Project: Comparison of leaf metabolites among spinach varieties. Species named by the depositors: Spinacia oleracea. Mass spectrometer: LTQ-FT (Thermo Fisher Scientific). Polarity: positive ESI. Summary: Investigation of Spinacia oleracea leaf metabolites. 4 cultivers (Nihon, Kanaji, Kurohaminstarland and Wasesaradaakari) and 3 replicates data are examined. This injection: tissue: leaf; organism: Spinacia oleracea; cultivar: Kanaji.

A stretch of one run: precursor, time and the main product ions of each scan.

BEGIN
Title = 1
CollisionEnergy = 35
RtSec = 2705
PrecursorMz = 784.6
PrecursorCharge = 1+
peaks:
368.2[11]
502.0[40]
504.3[100]
520.6[17]
522.3[4]
601.5[22]
643.3[8]
END

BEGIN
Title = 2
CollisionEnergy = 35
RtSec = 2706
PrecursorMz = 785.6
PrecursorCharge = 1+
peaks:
448.3[6]
502.4[100]
503.5[41]
504.4[85]
505.3[52]
520.6[58]
521.4[5]
522.3[25]
523.5[37]
602.7[3]
END

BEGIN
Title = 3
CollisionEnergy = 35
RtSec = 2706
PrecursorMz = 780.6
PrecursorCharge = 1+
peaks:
282.5[5]
500.2[92]
502.1[100]
518.5[71]
520.2[30]
597.7[65]
721.3[43]
762.3[7]
END

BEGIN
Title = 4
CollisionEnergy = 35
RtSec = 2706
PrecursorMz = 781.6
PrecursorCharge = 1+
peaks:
500.3[56]
501.3[31]
502.4[100]
503.3[34]
518.4[37]
519.4[19]
520.2[67]
521.4[40]
598.6[21]
610.4[14]
END

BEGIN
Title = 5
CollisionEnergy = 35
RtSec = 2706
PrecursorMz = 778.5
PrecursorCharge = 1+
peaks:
363.3[6]
429.2[20]
450.2[21]
476.2[7]
500.4[100]
504.1[5]
518.4[95]
659.6[9]
END

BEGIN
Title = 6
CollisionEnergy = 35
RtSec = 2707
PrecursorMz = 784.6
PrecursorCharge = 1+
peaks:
446.4[10]
502.5[58]
504.4[100]
520.2[87]
522.7[6]
601.5[6]
END

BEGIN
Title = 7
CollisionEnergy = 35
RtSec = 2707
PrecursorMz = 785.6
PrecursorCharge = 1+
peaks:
502.2[88]
503.8[44]
504.5[78]
505.4[32]
520.2[100]
521.2[9]
522.4[20]
523.6[7]
601.3[33]
643.4[7]
END

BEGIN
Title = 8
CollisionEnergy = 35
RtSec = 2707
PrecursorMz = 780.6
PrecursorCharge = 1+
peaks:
305.0[8]
441.1[6]
443.5[16]
472.3[27]
500.4[38]
502.3[100]
518.4[32]
520.2[45]
597.5[13]
END

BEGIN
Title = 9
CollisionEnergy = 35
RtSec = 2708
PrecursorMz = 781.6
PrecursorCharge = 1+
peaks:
500.3[100]
501.2[42]
502.3[49]
503.5[58]
518.4[26]
519.6[9]
520.3[35]
521.5[27]
597.6[15]
721.4[13]
END

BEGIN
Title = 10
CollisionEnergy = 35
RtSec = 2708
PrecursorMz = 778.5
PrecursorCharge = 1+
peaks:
317.6[8]
341.4[6]
443.5[6]
500.3[100]
509.5[20]
518.2[61]
521.8[6]
590.8[6]
664.9[11]
685.3[6]
END

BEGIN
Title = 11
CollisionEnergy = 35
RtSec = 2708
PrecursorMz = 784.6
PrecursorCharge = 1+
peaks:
502.4[77]
504.4[45]
520.5[100]
522.1[62]
601.6[20]
END

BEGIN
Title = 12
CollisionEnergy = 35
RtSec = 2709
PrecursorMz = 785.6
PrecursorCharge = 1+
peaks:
502.2[100]
503.2[67]
504.4[98]
505.6[43]
520.2[75]
522.1[29]
523.2[58]
672.3[26]
END

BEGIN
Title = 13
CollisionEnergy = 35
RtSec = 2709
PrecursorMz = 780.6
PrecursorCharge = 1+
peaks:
500.3[100]
502.3[20]
518.0[3]
520.6[51]
597.4[7]
641.7[12]
END

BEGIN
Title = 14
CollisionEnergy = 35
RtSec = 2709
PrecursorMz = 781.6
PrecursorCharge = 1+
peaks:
446.2[25]
500.3[100]
501.3[58]
502.4[66]
503.2[70]
518.3[11]
520.1[96]
520.8[32]
597.2[27]
722.0[30]
END

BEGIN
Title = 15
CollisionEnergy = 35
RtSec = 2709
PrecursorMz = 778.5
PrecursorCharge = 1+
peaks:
342.6[13]
440.9[9]
444.0[7]
500.1[55]
502.5[13]
518.2[100]
601.5[31]
623.7[14]
690.2[40]
702.3[47]
END

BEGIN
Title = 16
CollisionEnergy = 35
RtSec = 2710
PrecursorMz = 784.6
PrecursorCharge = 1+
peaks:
502.5[89]
504.4[67]
519.9[100]
520.6[74]
522.5[82]
601.5[15]
END

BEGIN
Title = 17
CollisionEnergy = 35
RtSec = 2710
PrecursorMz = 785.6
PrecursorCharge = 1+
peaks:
502.4[67]
503.4[55]
504.4[100]
505.5[43]
520.3[38]
521.5[75]
522.5[33]
523.7[12]
601.8[26]
602.5[17]
END

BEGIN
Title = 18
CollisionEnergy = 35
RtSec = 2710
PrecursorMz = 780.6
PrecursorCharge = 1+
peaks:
464.2[6]
500.4[60]
502.4[92]
518.4[4]
520.5[100]
630.2[12]
718.5[4]
END

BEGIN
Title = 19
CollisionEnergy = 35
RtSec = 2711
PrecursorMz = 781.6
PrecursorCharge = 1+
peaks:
304.0[17]
500.3[62]
502.2[55]
503.6[31]
518.2[24]
519.3[40]
520.4[100]
521.5[24]
605.6[16]
758.3[12]
END

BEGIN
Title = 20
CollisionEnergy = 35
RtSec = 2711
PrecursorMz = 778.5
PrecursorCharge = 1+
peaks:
350.9[13]
500.4[98]
502.3[16]
504.1[9]
518.5[100]
END

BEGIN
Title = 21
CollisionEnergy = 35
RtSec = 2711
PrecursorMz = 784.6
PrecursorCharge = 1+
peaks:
453.4[5]
502.4[53]
504.3[100]
520.4[24]
522.1[40]
522.7[11]
601.4[20]
643.4[4]
644.2[4]
671.7[32]
END

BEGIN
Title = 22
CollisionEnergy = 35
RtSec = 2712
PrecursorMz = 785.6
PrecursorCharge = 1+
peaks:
375.5[12]
502.4[19]
504.2[59]
505.0[68]
520.2[100]
521.4[23]
522.5[49]
602.5[25]
644.4[16]
709.1[17]
END

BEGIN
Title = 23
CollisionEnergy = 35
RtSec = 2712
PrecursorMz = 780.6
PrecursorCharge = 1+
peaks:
447.4[13]
500.3[30]
502.3[100]
518.4[41]
519.7[61]
520.4[39]
597.5[28]
721.3[8]
735.2[4]
END

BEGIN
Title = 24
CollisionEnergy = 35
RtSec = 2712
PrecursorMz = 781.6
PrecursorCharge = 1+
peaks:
500.2[96]
501.3[77]
502.6[25]
503.5[36]
518.2[22]
519.4[19]
520.4[100]
521.5[38]
598.2[18]
721.7[18]
END

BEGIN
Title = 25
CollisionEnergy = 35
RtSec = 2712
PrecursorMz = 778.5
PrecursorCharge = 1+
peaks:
243.3[5]
290.4[3]
441.3[3]
500.4[100]
518.4[35]
575.5[4]
595.6[16]
661.1[3]
END

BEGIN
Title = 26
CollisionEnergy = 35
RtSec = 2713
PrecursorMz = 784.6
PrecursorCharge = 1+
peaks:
387.3[18]
502.6[43]
504.4[91]
520.4[55]
522.2[100]
589.2[12]
END

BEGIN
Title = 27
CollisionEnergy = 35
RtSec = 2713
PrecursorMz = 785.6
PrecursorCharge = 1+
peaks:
443.3[18]
502.2[69]
503.2[8]
504.3[100]
505.4[31]
520.3[67]
521.4[27]
522.4[14]
602.5[10]
643.6[8]
END

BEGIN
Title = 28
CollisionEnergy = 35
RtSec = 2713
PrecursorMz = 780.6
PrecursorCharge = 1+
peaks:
335.3[12]
499.8[14]
500.4[62]
501.2[29]
502.4[93]
518.3[100]
520.3[56]
597.1[6]
762.8[15]
END

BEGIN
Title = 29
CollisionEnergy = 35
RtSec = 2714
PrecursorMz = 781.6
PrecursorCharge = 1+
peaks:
500.6[100]
501.6[21]
502.5[68]
503.3[26]
518.4[63]
519.4[42]
520.3[47]
521.3[26]
597.4[18]
598.7[22]
END

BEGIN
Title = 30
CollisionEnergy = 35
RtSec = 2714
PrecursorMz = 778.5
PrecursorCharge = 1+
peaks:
441.0[8]
500.5[100]
505.5[24]
518.3[33]
595.1[17]
636.9[10]
680.0[14]
END

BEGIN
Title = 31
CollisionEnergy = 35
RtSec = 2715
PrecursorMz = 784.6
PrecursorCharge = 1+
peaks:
502.5[77]
504.4[100]
520.4[13]
521.9[10]
522.5[5]
569.7[14]
601.4[9]
END

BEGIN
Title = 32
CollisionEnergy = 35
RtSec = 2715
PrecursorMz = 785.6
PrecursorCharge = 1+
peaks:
445.4[10]
502.4[76]
503.5[19]
504.6[18]
505.4[18]
520.4[100]
522.2[52]
601.6[37]
602.5[18]
662.0[38]
END

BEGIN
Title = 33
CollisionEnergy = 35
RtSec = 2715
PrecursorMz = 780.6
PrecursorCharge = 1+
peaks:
481.4[48]
500.1[86]
501.2[31]
502.5[41]
518.3[100]
520.3[43]
597.5[21]
603.5[20]
662.1[9]
END

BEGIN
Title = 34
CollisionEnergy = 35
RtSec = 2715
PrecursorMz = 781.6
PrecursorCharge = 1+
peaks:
500.4[51]
501.4[26]
502.3[55]
503.4[33]
518.4[14]
519.5[17]
520.4[100]
521.4[38]
597.2[15]
597.8[15]
END

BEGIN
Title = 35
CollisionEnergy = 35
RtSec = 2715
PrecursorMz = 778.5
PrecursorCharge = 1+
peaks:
500.4[100]
518.5[61]
578.4[8]
585.6[9]
595.4[4]
719.0[15]
END

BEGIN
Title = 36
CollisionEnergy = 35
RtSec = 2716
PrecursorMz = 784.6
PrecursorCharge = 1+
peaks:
472.4[9]
501.8[56]
502.6[38]
504.4[79]
520.3[77]
522.3[100]
601.5[42]
690.0[29]
END

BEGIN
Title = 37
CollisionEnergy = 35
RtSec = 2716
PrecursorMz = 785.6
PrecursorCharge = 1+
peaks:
502.4[72]
503.4[52]
504.4[100]
505.1[48]
520.3[71]
521.3[19]
522.4[37]
601.5[18]
602.7[36]
766.3[15]
END

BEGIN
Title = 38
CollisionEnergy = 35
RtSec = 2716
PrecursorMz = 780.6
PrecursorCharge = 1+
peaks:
500.0[57]
502.5[100]
518.2[12]
520.3[65]
597.5[13]
653.5[2]
736.5[7]
END

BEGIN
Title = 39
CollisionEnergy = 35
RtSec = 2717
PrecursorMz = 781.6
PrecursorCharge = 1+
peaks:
443.6[27]
468.8[11]
500.4[78]
501.2[100]
502.3[51]
518.4[24]
519.7[38]
520.5[21]
521.2[11]
630.9[24]
END

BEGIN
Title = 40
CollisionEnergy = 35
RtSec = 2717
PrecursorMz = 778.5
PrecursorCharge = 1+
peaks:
325.1[11]
356.0[13]
443.5[28]
477.3[19]
490.7[11]
500.4[100]
501.1[11]
518.2[57]
601.0[9]
760.4[24]
END

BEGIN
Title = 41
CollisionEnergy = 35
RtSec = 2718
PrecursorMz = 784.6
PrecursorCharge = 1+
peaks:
502.4[74]
504.5[100]
520.4[83]
522.0[31]
766.6[7]
END

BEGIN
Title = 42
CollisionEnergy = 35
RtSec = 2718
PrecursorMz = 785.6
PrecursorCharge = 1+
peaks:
444.3[3]
502.3[80]
503.2[14]
504.3[45]
505.2[39]
520.3[100]
521.1[18]
523.4[29]
602.4[20]
643.5[22]
END

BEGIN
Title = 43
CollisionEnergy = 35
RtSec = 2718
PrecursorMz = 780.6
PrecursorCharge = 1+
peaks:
364.8[12]
455.5[11]
500.4[100]
501.7[18]
502.4[35]
518.4[50]
519.6[29]
520.3[34]
569.1[12]
597.5[18]
END

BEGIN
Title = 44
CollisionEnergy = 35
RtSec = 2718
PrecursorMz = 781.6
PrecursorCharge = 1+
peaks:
500.4[72]
501.4[52]
502.6[91]
503.4[31]
518.4[100]
519.2[12]
520.4[100]
598.3[21]
721.2[11]
END

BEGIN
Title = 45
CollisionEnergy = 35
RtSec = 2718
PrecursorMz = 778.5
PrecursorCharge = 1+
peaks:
500.3[64]
506.0[7]
515.8[12]
518.5[100]
595.3[19]
717.5[9]
719.7[19]
END

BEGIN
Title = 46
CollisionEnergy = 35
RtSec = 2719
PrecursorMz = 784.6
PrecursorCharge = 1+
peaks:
387.5[4]
502.5[10]
504.2[33]
519.8[14]
520.4[100]
522.4[34]
601.6[8]
END

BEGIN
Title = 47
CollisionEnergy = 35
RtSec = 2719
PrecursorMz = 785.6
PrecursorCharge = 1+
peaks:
502.4[65]
504.4[61]
505.2[22]
520.3[100]
522.4[44]
601.5[19]
602.3[7]
643.5[5]
END

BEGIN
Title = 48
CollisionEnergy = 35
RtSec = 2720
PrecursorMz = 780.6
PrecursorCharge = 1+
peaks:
500.5[100]
502.4[96]
518.4[48]
520.4[88]
630.4[26]
721.6[11]
END

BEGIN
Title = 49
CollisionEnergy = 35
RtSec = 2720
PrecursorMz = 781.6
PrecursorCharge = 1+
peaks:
500.5[5]
501.4[98]
502.3[100]
503.3[59]
518.3[19]
519.3[16]
520.3[24]
521.4[41]
598.2[38]
END

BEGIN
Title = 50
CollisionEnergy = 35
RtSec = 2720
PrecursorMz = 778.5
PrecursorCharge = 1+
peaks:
305.1[10]
370.9[11]
444.1[9]
453.3[11]
481.5[10]
500.3[82]
518.3[100]
558.1[9]
718.4[15]
760.0[22]
END

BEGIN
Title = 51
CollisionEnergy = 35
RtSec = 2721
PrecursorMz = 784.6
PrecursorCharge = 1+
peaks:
502.4[72]
504.3[100]
520.3[83]
522.2[86]
601.2[16]
615.2[9]
724.6[12]
END

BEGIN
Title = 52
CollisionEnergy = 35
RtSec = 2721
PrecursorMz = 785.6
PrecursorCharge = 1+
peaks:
445.2[7]
502.3[84]
503.3[18]
504.4[44]
520.4[100]
521.4[31]
522.5[37]
523.3[9]
601.8[19]
770.5[18]
END

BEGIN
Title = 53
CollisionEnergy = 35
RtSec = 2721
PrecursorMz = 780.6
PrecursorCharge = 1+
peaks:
500.3[60]
502.3[100]
518.1[19]
520.2[31]
595.6[3]
597.2[14]
620.2[4]
END

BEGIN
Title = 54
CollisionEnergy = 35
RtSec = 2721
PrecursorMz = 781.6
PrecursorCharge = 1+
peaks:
291.4[7]
500.3[100]
502.4[47]
503.4[10]
513.1[9]
518.3[16]
520.2[29]
521.7[11]
597.4[18]
698.4[19]
END

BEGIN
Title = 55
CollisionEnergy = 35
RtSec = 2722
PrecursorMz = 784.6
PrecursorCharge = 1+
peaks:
502.4[100]
504.4[55]
520.4[54]
522.3[42]
601.4[16]
643.3[8]
739.5[56]
END

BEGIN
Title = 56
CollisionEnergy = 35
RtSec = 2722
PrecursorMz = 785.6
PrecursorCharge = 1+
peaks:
387.0[29]
502.3[83]
503.3[100]
505.5[61]
522.4[44]
523.4[54]
602.4[11]
END

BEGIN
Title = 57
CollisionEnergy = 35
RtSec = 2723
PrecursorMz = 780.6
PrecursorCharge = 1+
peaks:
265.4[15]
359.4[10]
500.4[49]
502.3[100]
518.3[27]
520.5[53]
596.9[8]
597.7[14]
608.4[13]
659.0[15]
END

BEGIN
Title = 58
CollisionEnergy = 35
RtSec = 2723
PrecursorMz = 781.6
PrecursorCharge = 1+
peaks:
500.4[100]
502.4[55]
503.4[17]
518.3[44]
519.4[34]
520.4[30]
521.5[34]
597.3[28]
662.1[25]
745.5[28]
END

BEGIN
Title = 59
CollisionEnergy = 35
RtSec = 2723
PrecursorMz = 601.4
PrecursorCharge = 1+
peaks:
209.2[7]
221.2[27]
301.4[8]
375.3[8]
393.4[7]
491.3[22]
509.3[31]
547.6[7]
565.5[22]
583.4[100]
END

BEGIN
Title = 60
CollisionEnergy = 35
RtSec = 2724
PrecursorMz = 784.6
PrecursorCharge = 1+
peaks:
387.4[9]
445.1[13]
502.2[46]
502.9[22]
504.3[100]
520.4[50]
522.3[26]
601.5[5]
643.2[5]
741.4[18]
END

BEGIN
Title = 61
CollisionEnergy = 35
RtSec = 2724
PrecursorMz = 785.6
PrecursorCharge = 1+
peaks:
502.4[74]
503.4[36]
504.3[22]
505.2[37]
520.4[100]
522.2[38]
523.0[13]
602.7[11]
641.3[12]
644.8[9]
END

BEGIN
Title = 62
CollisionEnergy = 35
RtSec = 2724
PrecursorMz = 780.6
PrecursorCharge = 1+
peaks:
500.4[55]
501.3[8]
502.4[100]
518.2[85]
520.1[86]
597.4[11]
685.9[12]
721.7[10]
END

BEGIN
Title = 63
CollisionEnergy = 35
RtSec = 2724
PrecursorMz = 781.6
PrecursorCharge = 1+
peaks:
455.3[16]
500.2[57]
501.3[40]
502.4[26]
503.6[18]
518.3[42]
519.2[10]
520.3[100]
521.1[13]
722.9[13]
END

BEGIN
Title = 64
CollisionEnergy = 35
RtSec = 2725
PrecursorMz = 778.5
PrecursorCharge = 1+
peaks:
436.4[10]
453.2[32]
500.4[100]
518.4[36]
561.7[18]
647.5[48]
693.0[48]
762.0[43]
END

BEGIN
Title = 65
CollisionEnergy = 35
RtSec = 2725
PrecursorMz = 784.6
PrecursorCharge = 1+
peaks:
445.2[6]
502.5[100]
504.2[32]
504.8[3]
520.3[17]
522.3[72]
601.6[15]
643.6[15]
END

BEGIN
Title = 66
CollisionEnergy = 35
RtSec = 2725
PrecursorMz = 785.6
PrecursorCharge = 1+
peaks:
444.6[5]
502.5[56]
503.3[9]
504.4[100]
505.4[20]
520.3[56]
521.3[12]
522.2[19]
601.3[12]
699.6[9]
END

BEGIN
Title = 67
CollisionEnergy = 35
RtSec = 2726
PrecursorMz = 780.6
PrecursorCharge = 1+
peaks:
245.3[6]
442.9[4]
500.4[49]
501.3[49]
502.4[100]
518.4[63]
520.3[37]
597.3[13]
721.3[33]
END

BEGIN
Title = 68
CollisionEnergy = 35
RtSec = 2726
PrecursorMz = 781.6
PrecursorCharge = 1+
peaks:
500.4[92]
501.3[91]
502.7[55]
503.3[22]
518.5[95]
519.5[46]
520.6[100]
597.3[22]
621.5[30]
722.1[76]
END

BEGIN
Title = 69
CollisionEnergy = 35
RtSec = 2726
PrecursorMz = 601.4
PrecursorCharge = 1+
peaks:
209.1[10]
221.2[37]
223.2[8]
287.2[10]
301.3[10]
393.4[20]
491.4[26]
509.3[34]
565.4[11]
583.3[100]
END

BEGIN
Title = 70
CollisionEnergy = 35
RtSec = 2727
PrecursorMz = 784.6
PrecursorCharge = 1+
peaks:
443.3[32]
502.4[100]
504.4[71]
520.4[16]
521.9[51]
522.6[40]
601.6[7]
672.5[48]
END

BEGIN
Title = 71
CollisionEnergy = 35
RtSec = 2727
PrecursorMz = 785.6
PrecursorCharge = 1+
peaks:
445.2[6]
502.4[61]
503.3[100]
504.6[43]
505.5[82]
520.5[35]
521.2[18]
522.2[20]
553.8[42]
600.5[7]
END

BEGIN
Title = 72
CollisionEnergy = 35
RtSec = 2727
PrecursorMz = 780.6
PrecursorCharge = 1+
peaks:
394.1[6]
443.4[6]
488.6[2]
500.3[42]
502.2[81]
518.5[4]
520.2[100]
639.4[6]
762.5[10]
END

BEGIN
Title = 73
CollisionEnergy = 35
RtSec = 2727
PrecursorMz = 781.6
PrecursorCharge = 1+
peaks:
429.2[4]
443.2[4]
451.2[6]
500.2[100]
501.6[20]
502.3[19]
503.5[4]
518.1[22]
519.6[6]
521.4[22]
END

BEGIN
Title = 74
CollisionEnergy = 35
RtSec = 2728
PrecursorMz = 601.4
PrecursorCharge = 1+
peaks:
221.2[24]
235.2[5]
277.3[5]
301.3[6]
393.3[18]
435.3[5]
491.4[26]
509.3[33]
565.4[13]
583.3[100]
END

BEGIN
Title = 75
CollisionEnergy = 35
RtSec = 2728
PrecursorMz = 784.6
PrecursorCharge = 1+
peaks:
502.4[38]
504.3[100]
520.2[17]
522.0[25]
522.7[22]
601.2[7]
618.4[19]
729.1[4]
END

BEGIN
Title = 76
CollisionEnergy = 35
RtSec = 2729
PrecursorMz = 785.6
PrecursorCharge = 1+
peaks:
448.4[19]
502.4[50]
504.2[100]
520.3[20]
521.3[18]
522.3[61]
523.3[23]
531.1[7]
601.5[13]
602.4[18]
END

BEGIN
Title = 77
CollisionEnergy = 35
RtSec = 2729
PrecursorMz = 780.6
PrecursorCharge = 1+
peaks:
484.9[9]
500.4[100]
502.4[30]
518.4[63]
520.2[29]
596.6[31]
597.3[15]
646.3[24]
744.2[6]
762.5[37]
END

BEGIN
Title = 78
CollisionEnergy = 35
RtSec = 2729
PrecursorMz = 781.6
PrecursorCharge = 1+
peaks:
441.4[9]
443.9[18]
500.4[97]
501.3[18]
502.3[100]
503.7[42]
518.2[27]
520.4[59]
521.4[8]
721.4[8]
END

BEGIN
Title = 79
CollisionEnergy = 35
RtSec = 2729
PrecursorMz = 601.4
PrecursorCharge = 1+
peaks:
207.3[8]
221.1[26]
301.4[7]
375.3[10]
393.2[9]
421.1[8]
491.4[27]
509.2[27]
565.5[10]
583.3[100]
END

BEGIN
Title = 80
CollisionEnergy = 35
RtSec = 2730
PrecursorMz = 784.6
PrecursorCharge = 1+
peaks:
502.5[51]
504.0[77]
520.5[100]
522.3[46]
630.5[53]
643.4[36]
END

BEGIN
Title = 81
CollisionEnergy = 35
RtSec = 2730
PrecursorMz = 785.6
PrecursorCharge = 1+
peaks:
502.4[91]
503.3[21]
504.4[100]
505.3[30]
520.3[76]
521.6[15]
522.4[84]
523.4[18]
601.5[15]
643.3[9]
END

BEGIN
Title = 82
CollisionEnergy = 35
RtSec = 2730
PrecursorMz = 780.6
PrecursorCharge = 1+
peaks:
289.3[8]
500.4[100]
502.4[50]
518.5[37]
520.2[79]
597.4[32]
616.3[9]
721.0[20]
END

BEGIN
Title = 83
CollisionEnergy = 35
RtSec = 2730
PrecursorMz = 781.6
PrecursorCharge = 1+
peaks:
451.2[13]
500.5[54]
501.4[100]
503.4[43]
520.3[54]
521.4[75]
583.6[18]
597.5[20]
723.8[33]
763.6[11]
END

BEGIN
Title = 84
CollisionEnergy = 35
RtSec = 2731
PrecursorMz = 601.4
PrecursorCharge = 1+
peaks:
209.3[6]
221.2[20]
287.3[5]
301.3[8]
375.3[6]
393.3[15]
491.4[25]
509.3[37]
565.4[13]
583.3[100]
END

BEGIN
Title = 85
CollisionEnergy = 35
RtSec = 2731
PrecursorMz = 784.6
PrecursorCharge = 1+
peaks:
453.4[17]
502.3[41]
504.2[100]
520.2[60]
522.2[34]
523.4[5]
595.5[10]
601.6[11]
643.7[7]
645.6[25]
END

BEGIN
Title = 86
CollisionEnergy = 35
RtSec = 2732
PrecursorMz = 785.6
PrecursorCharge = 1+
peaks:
502.4[100]
503.7[55]
504.5[73]
505.3[18]
520.4[59]
521.4[12]
522.5[35]
601.8[5]
615.8[9]
655.4[8]
END

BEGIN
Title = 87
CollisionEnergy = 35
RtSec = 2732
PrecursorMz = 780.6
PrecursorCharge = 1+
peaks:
500.3[100]
502.5[16]
597.3[30]
END

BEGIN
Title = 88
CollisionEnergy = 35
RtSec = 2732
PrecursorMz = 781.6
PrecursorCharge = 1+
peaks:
500.3[43]
501.3[36]
502.4[100]
518.2[11]
520.5[32]
596.5[11]
597.4[14]
663.2[20]
704.4[19]
757.0[14]
END

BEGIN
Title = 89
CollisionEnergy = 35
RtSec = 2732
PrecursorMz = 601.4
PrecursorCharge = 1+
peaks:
209.2[7]
221.3[28]
287.3[11]
301.3[11]
375.3[6]
393.4[11]
491.4[26]
509.3[41]
565.4[19]
583.3[100]
END

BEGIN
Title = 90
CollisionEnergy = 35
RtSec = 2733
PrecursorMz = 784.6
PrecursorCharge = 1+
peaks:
443.4[4]
500.7[3]
502.6[29]
503.5[3]
504.3[41]
520.2[100]
522.0[25]
573.5[6]
601.3[10]
643.6[5]
END

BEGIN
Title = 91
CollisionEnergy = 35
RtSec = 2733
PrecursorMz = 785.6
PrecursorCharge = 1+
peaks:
446.4[7]
502.2[100]
503.1[17]
504.3[87]
505.5[26]
520.3[87]
522.0[18]
523.2[25]
601.7[22]
602.6[23]
END

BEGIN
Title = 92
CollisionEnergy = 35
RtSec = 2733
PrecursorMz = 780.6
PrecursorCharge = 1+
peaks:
500.3[57]
502.3[100]
518.4[51]
520.4[20]
597.5[37]
639.1[8]
702.4[9]
END

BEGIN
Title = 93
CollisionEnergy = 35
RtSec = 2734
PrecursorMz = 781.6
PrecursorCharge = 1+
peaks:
500.2[71]
501.5[26]
502.5[100]
503.4[85]
519.4[25]
520.6[59]
598.4[75]
640.3[32]
696.2[21]
758.1[21]
END

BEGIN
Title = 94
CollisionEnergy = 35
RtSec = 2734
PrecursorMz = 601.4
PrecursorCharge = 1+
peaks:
203.2[6]
207.2[7]
221.1[35]
301.2[9]
375.2[7]
393.3[16]
491.4[28]
509.3[35]
565.3[19]
583.3[100]
END

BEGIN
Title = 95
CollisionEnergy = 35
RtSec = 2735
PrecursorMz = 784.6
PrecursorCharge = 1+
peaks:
445.4[15]
502.2[74]
504.3[100]
520.3[57]
522.3[36]
601.3[17]
643.5[29]
END

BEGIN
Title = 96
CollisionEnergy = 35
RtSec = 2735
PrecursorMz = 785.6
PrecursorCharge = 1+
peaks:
453.3[20]
502.5[95]
503.9[29]
504.5[100]
505.6[15]
520.2[79]
521.3[52]
522.5[31]
601.7[18]
602.3[18]
END

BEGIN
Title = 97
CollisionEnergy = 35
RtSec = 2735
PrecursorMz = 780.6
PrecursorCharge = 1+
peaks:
500.5[63]
502.4[100]
504.5[18]
518.6[52]
520.2[26]
597.7[8]
END

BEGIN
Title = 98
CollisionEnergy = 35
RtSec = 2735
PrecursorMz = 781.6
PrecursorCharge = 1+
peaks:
500.4[100]
501.3[51]
502.3[96]
503.4[23]
519.3[29]
520.3[91]
521.3[77]
671.7[28]
721.4[31]
763.8[74]
END

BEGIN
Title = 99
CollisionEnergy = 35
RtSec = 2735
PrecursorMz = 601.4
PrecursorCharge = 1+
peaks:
207.2[6]
221.2[25]
287.2[6]
377.3[7]
393.4[12]
421.4[7]
491.4[28]
509.4[39]
565.3[16]
583.3[100]
END

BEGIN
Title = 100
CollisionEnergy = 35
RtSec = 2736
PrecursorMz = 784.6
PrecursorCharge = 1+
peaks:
443.2[12]
453.3[13]
502.3[77]
504.2[91]
520.3[22]
522.8[8]
601.3[100]
643.3[9]
END

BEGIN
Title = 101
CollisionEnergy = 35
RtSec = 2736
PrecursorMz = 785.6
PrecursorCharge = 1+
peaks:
443.2[19]
502.3[100]
503.4[50]
504.4[77]
505.4[16]
520.5[76]
521.3[34]
523.4[8]
644.7[19]
766.5[16]
END

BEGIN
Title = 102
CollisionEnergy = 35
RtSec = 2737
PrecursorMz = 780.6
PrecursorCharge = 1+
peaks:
395.0[9]
500.3[100]
502.4[93]
518.3[14]
520.1[20]
550.3[16]
593.5[25]
END

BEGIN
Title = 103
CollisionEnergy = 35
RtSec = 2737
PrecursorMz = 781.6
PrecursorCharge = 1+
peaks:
500.4[65]
501.4[75]
502.2[64]
503.2[39]
520.4[100]
598.0[66]
599.4[48]
671.2[7]
721.4[16]
722.5[12]
END

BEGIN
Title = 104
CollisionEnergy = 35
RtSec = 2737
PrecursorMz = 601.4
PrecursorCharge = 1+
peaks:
207.2[4]
209.2[4]
221.1[23]
301.3[5]
375.3[7]
393.3[10]
491.3[23]
509.4[17]
565.3[8]
583.4[100]
END

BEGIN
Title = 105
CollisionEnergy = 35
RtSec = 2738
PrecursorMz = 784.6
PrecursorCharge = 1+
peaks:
258.2[5]
502.3[68]
504.4[100]
520.3[63]
643.5[27]
END

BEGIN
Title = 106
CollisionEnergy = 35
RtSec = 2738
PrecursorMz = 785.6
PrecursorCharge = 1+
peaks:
502.4[94]
503.4[41]
504.4[50]
505.2[42]
520.4[100]
521.2[88]
522.2[11]
601.4[16]
602.2[6]
619.2[28]
END

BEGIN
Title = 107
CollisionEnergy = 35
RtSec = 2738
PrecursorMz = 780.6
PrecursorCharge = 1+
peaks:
218.3[5]
443.4[7]
500.2[88]
502.3[100]
518.5[14]
520.5[9]
597.3[38]
682.3[10]
END

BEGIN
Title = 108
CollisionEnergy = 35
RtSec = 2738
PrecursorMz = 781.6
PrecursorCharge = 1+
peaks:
441.0[12]
465.2[6]
500.5[96]
501.4[56]
502.3[100]
502.9[10]
518.3[72]
520.3[17]
521.4[15]
721.4[34]
END

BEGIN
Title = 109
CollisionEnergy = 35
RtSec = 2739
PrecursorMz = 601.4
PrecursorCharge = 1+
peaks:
209.3[8]
221.2[24]
247.3[7]
283.3[7]
301.3[10]
393.4[14]
491.2[23]
509.4[33]
565.5[12]
583.3[100]
END

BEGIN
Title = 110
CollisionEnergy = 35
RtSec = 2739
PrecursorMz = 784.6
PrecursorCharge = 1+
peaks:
319.2[13]
387.7[9]
445.6[4]
502.1[100]
502.8[7]
504.3[77]
520.3[60]
522.4[18]
643.6[12]
END

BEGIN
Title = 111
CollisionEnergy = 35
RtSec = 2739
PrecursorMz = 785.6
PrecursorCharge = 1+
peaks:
392.1[5]
502.4[40]
504.3[100]
505.4[11]
520.3[25]
521.2[30]
522.2[77]
523.1[7]
601.6[6]
644.6[9]
END

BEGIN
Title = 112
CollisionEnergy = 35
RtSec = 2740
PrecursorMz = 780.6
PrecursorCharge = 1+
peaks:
334.5[5]
473.1[23]
500.3[100]
502.4[66]
504.6[8]
505.4[7]
518.3[87]
520.4[45]
597.3[9]
639.5[10]
END

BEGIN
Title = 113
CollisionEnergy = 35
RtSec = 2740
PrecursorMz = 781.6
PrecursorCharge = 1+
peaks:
451.1[29]
500.3[81]
501.5[34]
502.4[95]
503.4[100]
518.4[55]
520.4[89]
598.3[34]
721.9[22]
759.0[27]
END

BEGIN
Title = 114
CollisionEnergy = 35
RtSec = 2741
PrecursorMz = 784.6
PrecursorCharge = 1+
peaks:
502.4[100]
504.3[53]
520.3[25]
522.2[4]
643.5[2]
END

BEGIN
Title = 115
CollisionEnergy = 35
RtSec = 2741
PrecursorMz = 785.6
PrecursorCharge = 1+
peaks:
301.7[10]
446.4[9]
502.4[100]
503.4[22]
504.3[58]
505.2[11]
520.3[69]
521.0[11]
522.6[22]
601.4[17]
END

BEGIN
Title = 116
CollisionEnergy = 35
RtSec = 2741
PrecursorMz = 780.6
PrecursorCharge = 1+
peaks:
443.5[10]
446.0[9]
500.4[71]
502.3[48]
518.4[100]
520.6[19]
597.4[8]
684.5[5]
721.7[4]
731.1[9]
END

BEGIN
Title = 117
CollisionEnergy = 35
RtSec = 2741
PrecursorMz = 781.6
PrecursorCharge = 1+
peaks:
500.3[33]
501.0[15]
503.5[100]
518.3[53]
519.3[33]
520.4[40]
521.3[32]
708.0[39]
720.8[20]
722.4[51]
END

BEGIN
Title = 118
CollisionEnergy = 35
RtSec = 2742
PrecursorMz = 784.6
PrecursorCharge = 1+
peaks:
273.5[12]
502.4[97]
504.4[31]
520.2[100]
522.5[99]
601.7[9]
643.5[28]
END
